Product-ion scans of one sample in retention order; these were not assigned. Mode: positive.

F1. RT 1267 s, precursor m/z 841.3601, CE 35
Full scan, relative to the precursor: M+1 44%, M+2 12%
ProductMz|relative abundance
401.193|49
464.169|79
490.201|106
507.819|22
522.047|115
587.321|25
603.091|35
611.298|57
619.336|37
626.250|281
629.373|100
643.183|75
647.278|694
652.212|540
661.085|17
669.114|26
670.070|83
676.304|27
679.225|887
684.152|584
685.297|20
765.293|21
773.305|86
791.314|159
804.604|43
805.392|95
809.265|999
823.089|176

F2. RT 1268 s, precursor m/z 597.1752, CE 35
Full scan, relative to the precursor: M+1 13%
ProductMz|relative abundance
287.135|999
288.120|841
289.107|972
432.379|21
433.156|35
434.194|21
434.968|24
449.019|67
450.071|89
451.113|367
543.033|12
573.543|14
578.823|21

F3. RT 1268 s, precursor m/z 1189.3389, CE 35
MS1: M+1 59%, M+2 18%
ProductMz|relative abundance
413.508|279
417.900|183
430.174|254
593.315|183
654.725|778
666.056|318
703.707|143
737.539|151
754.186|150
755.777|427
800.084|367
815.813|381
821.765|160
853.540|957
879.014|190
900.871|379
955.941|542
960.961|435
965.529|380
983.792|252
996.579|576
1026.818|999
1033.052|236
1049.864|223
1078.186|245
1107.983|781
1126.493|300
1169.699|151

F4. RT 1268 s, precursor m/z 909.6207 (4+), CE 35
ProductMz|relative abundance
862.923|100
864.071|102
866.859|154
868.739|263
871.210|222
871.857|171
873.121|286
876.000|408
879.959|228
880.562|210
881.198|95
889.332|189
891.240|105
891.932|123
893.360|150
894.238|142
896.075|232
1067.415|257
1080.451|184
1086.137|196
1086.824|94
1134.787|109
1157.642|161
1161.276|195
1163.528|104
1167.133|335
1167.851|174
1173.288|999

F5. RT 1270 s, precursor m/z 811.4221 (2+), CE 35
ProductMz|relative abundance
308.174|27
666.217|107
666.918|42
680.381|554
681.342|24
691.564|16
722.961|182
727.737|43
728.575|42
736.391|174
736.998|999
737.900|62
780.435|30
788.526|203
793.184|42
793.965|77
802.182|59
994.387|21
995.537|16
1065.438|38
1066.436|72
1067.448|24
1164.507|90
1165.464|177
1166.552|67
1221.478|27
1222.556|106
1223.673|38

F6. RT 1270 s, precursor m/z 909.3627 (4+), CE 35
ProductMz|relative abundance
864.161|173
864.830|155
866.713|160
868.650|615
869.331|269
871.518|661
873.034|559
873.747|242
876.081|780
880.106|607
880.804|340
884.625|164
891.800|417
893.794|639
896.046|616
1061.618|224
1067.425|218
1068.184|154
1080.390|261
1081.233|186
1085.997|159
1086.644|421
1157.769|170
1161.393|309
1167.225|506
1168.074|280
1173.029|999
1173.811|765

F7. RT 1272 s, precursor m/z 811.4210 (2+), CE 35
ProductMz|relative abundance
308.164|34
439.217|18
456.173|18
666.192|112
666.981|22
680.271|485
680.954|201
722.800|120
723.499|31
728.556|46
736.779|999
737.471|367
788.607|166
789.495|19
793.724|100
794.599|24
802.150|62
994.520|23
995.504|29
1065.408|38
1066.490|91
1067.559|21
1164.657|102
1165.558|170
1166.407|73
1221.549|37
1222.530|66
1223.622|34

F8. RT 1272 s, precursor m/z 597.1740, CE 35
ProductMz|relative abundance
287.073|999
288.062|831
289.136|966
347.317|20
349.121|31
385.078|83
417.310|44
433.280|22
435.107|45
448.992|68
449.908|122
450.959|315
475.154|18
502.000|18
503.583|26
505.293|21
514.294|15
520.435|27
542.835|22
548.399|64
553.375|18
556.368|21
566.729|16
573.744|161
574.370|20
578.470|345
579.414|99
586.165|21

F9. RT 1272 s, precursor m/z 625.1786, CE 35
ProductMz|relative abundance
302.172|10
317.079|999
359.185|11
381.182|25
395.243|26
413.328|66
461.188|15
462.746|25
478.415|12
479.048|176
606.458|29
607.397|106

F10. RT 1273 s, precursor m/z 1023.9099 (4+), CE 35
ProductMz|relative abundance
964.574|89
969.348|135
973.763|209
976.396|291
980.838|335
989.640|59
991.773|116
993.575|86
994.186|194
996.584|303
998.506|349
1001.044|590
1005.464|842
1008.844|75
1134.724|94
1168.317|62
1193.033|212
1195.828|118
1201.525|144
1220.579|174
1231.179|176
1285.558|127
1292.636|81
1295.605|85
1297.974|89
1301.426|359
1307.368|999
1340.401|166

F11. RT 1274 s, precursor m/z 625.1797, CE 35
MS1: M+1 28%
ProductMz|relative abundance
317.104|999
376.142|16
381.318|11
413.231|47
461.123|12
462.773|20
478.849|169
606.569|17
607.401|64

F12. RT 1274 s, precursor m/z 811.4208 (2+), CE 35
ProductMz|relative abundance
308.274|23
456.161|20
666.142|100
666.881|48
671.219|18
680.396|570
681.384|38
722.991|174
728.104|37
736.437|254
737.054|999
738.013|31
781.414|18
788.303|187
788.995|88
793.678|130
794.477|23
802.154|39
994.583|26
995.425|35
1065.398|34
1066.527|68
1164.471|77
1165.514|156
1166.569|62
1221.533|29
1222.578|86
1223.555|17

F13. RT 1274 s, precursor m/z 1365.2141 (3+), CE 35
ProductMz|relative abundance
1123.093|52
1125.483|65
1129.066|58
1134.988|109
1156.370|62
1158.600|58
1162.135|98
1167.489|50
1168.108|268
1187.172|243
1193.015|999
1288.703|46
1295.437|52
1297.716|46
1298.406|65
1301.521|59
1307.350|135
1325.354|104
1330.987|129
1331.661|73
1334.436|141
1340.420|309
1347.801|61
1571.612|45
1690.415|50
1691.192|120
1789.440|65
1830.415|89

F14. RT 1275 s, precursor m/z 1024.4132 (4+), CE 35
ProductMz|relative abundance
964.561|83
965.237|84
973.863|159
976.477|164
980.779|301
990.013|104
994.289|135
996.462|205
998.589|422
999.708|88
1001.123|674
1005.517|804
1006.127|88
1006.844|94
1168.124|62
1173.302|100
1187.273|72
1193.059|294
1200.975|85
1220.461|168
1225.527|70
1231.633|102
1279.624|67
1285.789|92
1292.408|75
1301.518|270
1307.494|999
1340.468|211

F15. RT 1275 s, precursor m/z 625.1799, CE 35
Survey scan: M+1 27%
ProductMz|relative abundance
302.147|12
317.116|999
376.098|15
381.379|12
395.233|12
413.358|46
461.086|13
462.541|15
478.375|12
479.037|165
606.483|14
607.328|67

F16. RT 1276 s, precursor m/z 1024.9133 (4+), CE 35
ProductMz|relative abundance
969.695|80
972.238|51
974.148|176
976.669|157
981.056|332
987.815|62
994.414|187
997.142|127
998.829|231
1001.377|407
1004.875|66
1005.825|757
1008.930|70
1168.728|62
1187.434|123
1193.260|234
1196.418|57
1201.982|97
1215.015|81
1221.182|112
1225.942|99
1231.601|134
1286.150|111
1296.073|103
1301.836|232
1307.803|999
1334.902|80
1340.851|199

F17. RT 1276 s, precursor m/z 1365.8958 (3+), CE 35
ProductMz|relative abundance
1134.738|94
1152.920|47
1158.402|91
1159.143|53
1162.355|104
1167.725|223
1168.700|64
1177.752|88
1181.153|117
1187.003|248
1187.721|73
1193.040|999
1205.896|49
1298.092|251
1301.163|83
1307.506|249
1325.424|53
1328.557|75
1330.786|112
1331.731|164
1334.459|163
1335.127|52
1339.996|162
1340.669|329
1341.703|45
1345.040|62
1690.747|81
1779.843|48

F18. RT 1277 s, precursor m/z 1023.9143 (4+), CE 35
ProductMz|relative abundance
964.821|121
969.469|151
971.945|114
973.834|117
976.389|236
980.805|239
987.251|109
990.306|97
992.519|112
994.220|237
996.637|179
998.554|222
1001.132|488
1005.580|999
1127.563|76
1168.019|149
1187.170|97
1192.980|372
1195.830|79
1201.575|90
1220.717|160
1231.343|196
1285.859|130
1295.521|145
1301.308|270
1306.953|241
1307.623|955
1340.525|222

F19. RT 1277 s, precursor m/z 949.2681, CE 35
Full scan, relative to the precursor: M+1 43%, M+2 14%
ProductMz|relative abundance
303.243|999
321.154|225
338.767|151
387.097|54
411.120|95
423.055|50
449.223|324
465.002|303
477.311|65
484.929|100
507.353|124
610.784|53
611.491|276
635.192|53
641.047|249
652.772|83
710.508|140
727.409|103
785.001|126
787.160|163
802.981|755
826.848|166
828.502|90
876.468|89
888.379|164
905.536|52
913.242|171
930.820|104

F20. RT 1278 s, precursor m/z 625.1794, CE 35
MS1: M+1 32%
ProductMz|relative abundance
317.121|999
381.214|28
395.198|29
413.265|108
462.559|13
478.284|14
478.985|159
593.257|25
606.556|23
607.296|213
608.361|12

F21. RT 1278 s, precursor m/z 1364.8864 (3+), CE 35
ProductMz|relative abundance
1134.968|85
1161.747|60
1167.869|237
1168.545|92
1181.152|139
1187.251|313
1192.854|999
1193.587|255
1285.580|65
1298.094|146
1301.318|82
1301.980|108
1307.609|181
1320.003|59
1321.339|71
1322.371|65
1325.407|217
1328.375|81
1330.524|88
1331.488|105
1334.469|107
1338.910|71
1340.063|240
1340.673|315
1344.629|66
1690.964|73
1691.745|100
1789.238|71

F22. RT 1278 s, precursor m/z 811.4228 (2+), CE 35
ProductMz|relative abundance
308.146|23
439.296|13
666.227|96
667.037|30
680.277|388
680.953|133
722.851|125
723.530|35
727.718|15
728.640|34
736.943|999
738.073|31
788.416|169
789.141|27
793.569|94
794.344|34
802.189|29
994.451|14
995.476|22
1065.441|29
1066.489|58
1067.586|15
1164.532|81
1165.518|149
1166.553|59
1221.497|31
1222.522|53
1223.585|16

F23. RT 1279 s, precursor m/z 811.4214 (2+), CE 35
ProductMz|relative abundance
308.317|31
666.240|117
667.012|41
680.251|522
681.002|146
722.782|131
723.537|42
728.187|60
728.917|20
736.336|140
736.970|999
737.933|42
788.276|181
789.014|58
793.700|95
794.588|23
802.064|55
994.351|22
995.521|37
1065.597|45
1066.510|79
1067.400|19
1164.571|85
1165.591|207
1166.596|74
1221.396|31
1222.559|81
1359.698|28

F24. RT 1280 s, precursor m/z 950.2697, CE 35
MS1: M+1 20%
ProductMz|relative abundance
302.954|583
304.247|494
321.298|210
399.246|214
448.531|271
456.271|195
464.926|453
469.388|209
491.866|226
545.229|394
563.093|323
611.892|375
615.652|192
632.394|206
770.082|347
788.222|326
793.223|247
794.212|218
802.450|383
803.917|999
809.381|195
851.433|540
858.821|243
880.667|941
888.098|385
889.122|537
912.596|486
932.215|967

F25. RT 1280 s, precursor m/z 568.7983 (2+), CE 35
ProductMz|relative abundance
240.108|151
252.362|117
268.041|164
273.252|136
356.472|112
389.303|176
406.592|115
407.252|147
414.171|202
430.201|345
447.472|200
487.167|137
487.978|316
507.421|114
510.266|113
520.770|164
525.145|115
532.130|221
533.123|155
535.178|184
548.227|509
550.252|999
551.141|386
552.605|303
641.459|219
704.349|151
848.207|128
988.435|140

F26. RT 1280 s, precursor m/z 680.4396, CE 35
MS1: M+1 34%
ProductMz|relative abundance
255.244|12
435.228|43
547.270|111
558.452|20
576.364|999
662.378|79

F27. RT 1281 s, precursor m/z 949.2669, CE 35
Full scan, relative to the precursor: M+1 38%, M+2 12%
ProductMz|relative abundance
275.273|145
303.072|999
321.250|289
338.876|267
369.122|260
383.465|133
427.221|446
429.348|240
449.226|412
465.182|656
473.121|292
519.403|162
556.849|160
575.211|257
611.106|295
641.391|197
685.499|160
731.544|143
784.904|243
787.201|260
802.903|807
816.569|227
841.075|269
889.317|365
892.529|146
912.208|299
930.877|389
935.184|308

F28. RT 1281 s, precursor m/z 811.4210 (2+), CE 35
ProductMz|relative abundance
457.274|18
666.315|132
667.278|22
671.816|26
680.283|512
681.082|130
714.214|18
722.876|145
723.582|33
727.808|44
728.593|45
736.795|999
737.563|287
788.555|230
789.505|34
793.459|51
794.138|96
802.040|59
995.339|39
1065.468|43
1066.474|85
1067.536|25
1164.593|63
1165.536|134
1166.526|49
1221.548|34
1222.540|77
1223.443|19

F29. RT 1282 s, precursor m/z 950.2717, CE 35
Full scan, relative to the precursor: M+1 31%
ProductMz|relative abundance
299.316|235
342.126|200
344.277|388
364.339|289
405.324|418
412.302|652
436.291|328
463.182|319
485.135|674
555.472|278
563.788|369
577.454|217
578.908|719
612.337|370
650.709|228
657.221|327
702.173|349
725.312|456
736.622|203
787.537|999
803.793|194
838.390|255
861.211|750
889.276|635
905.427|985
906.949|890
920.792|285
932.292|835

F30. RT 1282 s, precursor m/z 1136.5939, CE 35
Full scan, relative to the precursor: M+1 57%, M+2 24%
ProductMz|relative abundance
414.323|15
812.205|31
900.634|10
974.205|39
1003.426|10
1014.583|41
1032.414|999
1118.466|132

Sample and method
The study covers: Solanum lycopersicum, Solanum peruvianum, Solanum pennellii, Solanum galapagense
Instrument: LTQ-FT (Thermo Fisher Scientific)
Sample: tissue: fruit; organism: Solanum lycopersicum; cultivar: Micro-Tom
Study: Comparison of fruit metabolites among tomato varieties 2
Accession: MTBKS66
